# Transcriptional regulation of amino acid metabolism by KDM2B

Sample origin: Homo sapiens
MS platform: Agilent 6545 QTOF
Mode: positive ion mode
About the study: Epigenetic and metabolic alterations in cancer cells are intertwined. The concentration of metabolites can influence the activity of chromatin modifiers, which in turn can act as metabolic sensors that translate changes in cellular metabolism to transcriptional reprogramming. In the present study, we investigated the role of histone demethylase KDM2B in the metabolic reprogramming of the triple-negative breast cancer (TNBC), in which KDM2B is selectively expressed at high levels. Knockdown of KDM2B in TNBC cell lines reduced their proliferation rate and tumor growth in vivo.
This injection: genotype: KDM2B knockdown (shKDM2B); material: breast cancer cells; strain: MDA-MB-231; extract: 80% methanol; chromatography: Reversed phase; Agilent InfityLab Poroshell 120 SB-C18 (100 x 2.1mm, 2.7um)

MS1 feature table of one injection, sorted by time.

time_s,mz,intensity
935,243.1952,6.1e5
935,343.1920,1.7e5
935,197.1895,1.5e5
936,325.3205,7.0e5
936,352.2477,3.0e5
936,215.1823,2.7e5
937,286.2373,6.0e5
937,301.1404,3.2e5
937,150.0266,2.4e5
937,284.2940,3.6e5
937,160.9898,1.4e5
938,205.0858,1.0e6
938,288.2528,9.3e5
938,323.2320,3.3e5
938,316.2844,2.0e5
938,290.2323,1.9e5
939,330.1695,1.0e6
939,386.2317,2.8e5
939,335.1253,2.4e5
939,334.2945,2.1e5
939,362.2536,1.7e5
939,207.1740,1.7e5
939,167.1062,1.4e5
941,329.1831,1.3e6
941,306.1933,6.5e5
941,407.1253,4.9e5
941,264.1950,3.3e5
941,380.2423,1.8e5
941,366.2638,1.7e5
941,548.2064,1.5e5
941,284.2579,1.4e5
941,351.2512,1.4e5
941,394.2689,2.0e5
941,251.1381,1.9e5
942,269.2466,7.5e5
942,83.0860,1.9e5
942,388.3413,1.4e5
942,360.3103,1.4e5
943,286.2730,4.2e5
943,507.1425,3.5e5
943,443.1113,3.1e5
943,241.2270,2.8e5
943,289.2370,2.7e5
943,174.9882,1.5e5
943,281.2946,3.6e5
944,274.2372,2.9e5
944,335.2323,2.2e5
944,303.2059,1.8e5
944,172.9876,1.6e5
945,300.2528,1.5e5
945,362.2892,1.5e5
946,469.1271,3.3e5
946,330.2633,3.0e5
946,241.2154,3.4e5
948,461.0780,4.9e5
948,261.1845,2.5e5
948,404.3005,1.9e5
948,372.3093,1.6e5
949,236.0732,5.8e5
949,436.3258,1.8e5
950,275.1062,2.3e5
950,453.3671,2.0e5
950,478.3363,1.7e5
950,233.1895,1.9e5
950,311.3050,1.7e5
951,326.3774,1.3e6
951,364.2954,1.2e6
951,323.2322,1.1e6
951,391.1302,9.6e5
951,378.2740,7.2e5
951,289.1905,6.7e5
951,322.2479,4.7e5
951,259.1664,4.4e5
951,163.1113,3.5e5
951,308.2321,3.0e5
951,350.2795,2.5e5
951,203.1426,1.4e5
951,351.2389,1.4e5
952,369.1345,6.5e5
952,337.1091,4.3e5
952,353.1630,3.3e5
952,351.1251,3.2e5
952,383.1511,1.6e5
953,293.1736,1.4e6
953,321.1651,1.3e5
953,360.3610,1.3e6
953,330.3360,3.9e5
953,382.3148,3.0e5
953,362.2538,1.9e5
954,315.1948,8.3e5
954,314.1462,1.7e5
954,280.2094,1.6e5
955,249.1841,6.3e5
955,297.2421,5.7e5
955,266.2104,2.5e5
955,302.2315,2.4e5
955,417.3206,2.3e5
955,339.3441,1.9e5
955,334.2218,1.5e5
955,314.2679,3.5e5
955,276.2164,2.0e5
955,342.2994,1.9e5
955,254.2302,1.6e5
955,399.3100,1.5e5
956,257.2102,4.9e5
956,243.1951,4.5e5
956,239.2002,2.7e5
956,251.2001,1.9e5
956,260.2214,1.9e5
957,273.2053,4.4e5
957,350.3411,4.3e5
957,171.9889,2.7e5
957,426.3419,2.6e5
957,287.2210,1.9e5
957,172.9876,1.5e5
957,252.1585,1.5e5
957,290.2321,1.3e5
958,299.2573,2.0e5
959,241.2269,2.9e5
959,334.2945,2.5e5
960,225.2205,7.8e5
960,594.1609,3.9e5
960,348.2733,3.1e5
960,357.1711,2.5e5
960,358.2939,2.2e5
960,256.2262,8.7e5
960,270.2423,3.8e5
960,346.3305,3.8e5
960,470.3679,2.3e5
960,139.1114,1.4e5
961,233.1894,2.2e5
961,359.2571,1.4e5
962,313.3282,2.3e5
962,439.1526,1.6e5
962,299.3051,1.2e6
962,389.1112,6.8e5
962,181.0380,5.9e5
962,304.2472,5.2e5
962,302.2315,4.3e5
962,406.1376,3.2e5
962,514.3945,1.8e5
962,301.2365,1.7e5
962,334.2216,1.5e5
963,315.2518,4.4e5
963,163.1325,2.1e5
963,182.0233,1.7e5
964,241.2155,3.3e5
965,335.2326,6.3e5
965,313.2729,3.8e5
965,303.2055,3.0e5
965,269.2107,2.3e5
965,344.3153,2.3e5
965,380.2896,2.1e5
965,558.4198,1.6e5
965,402.3755,1.4e5
966,253.2270,9.2e5
966,444.3082,2.4e5
966,287.2211,1.9e5
967,330.2633,2.8e5
967,273.2053,2.8e5
967,602.4471,1.3e5
967,327.2525,2.0e5
968,362.2892,3.1e5
969,312.3255,1.1e6
969,290.2685,1.0e6
969,199.1801,7.7e5
969,267.2421,3.9e5
969,237.2204,3.6e5
969,402.3567,2.8e5
970,107.0492,9.6e5
970,273.2417,3.1e5
970,275.2210,1.8e5
971,336.2277,1.0e6
971,252.1956,7.0e5
971,364.2585,4.3e5
971,341.1827,3.6e5
971,372.3471,2.1e5
971,385.1329,1.9e5
971,253.2158,7.4e5
971,257.2101,4.2e5
971,390.2843,2.2e5
971,383.1266,2.0e5
971,373.2578,1.8e5
972,278.1742,6.5e5
972,284.1889,1.6e5
973,313.2729,1.6e5
974,298.2729,7.9e5
974,411.1222,4.7e5
974,339.3366,4.7e5
974,292.2094,1.5e5
974,306.2631,5.6e5
974,241.2269,3.3e5
975,429.1126,8.4e5
976,348.2530,2.9e5
976,257.2472,3.2e5
976,268.2625,2.0e5
977,325.3201,1.2e6
978,273.2053,2.1e5
978,519.1439,3.9e5
978,353.3522,3.8e5
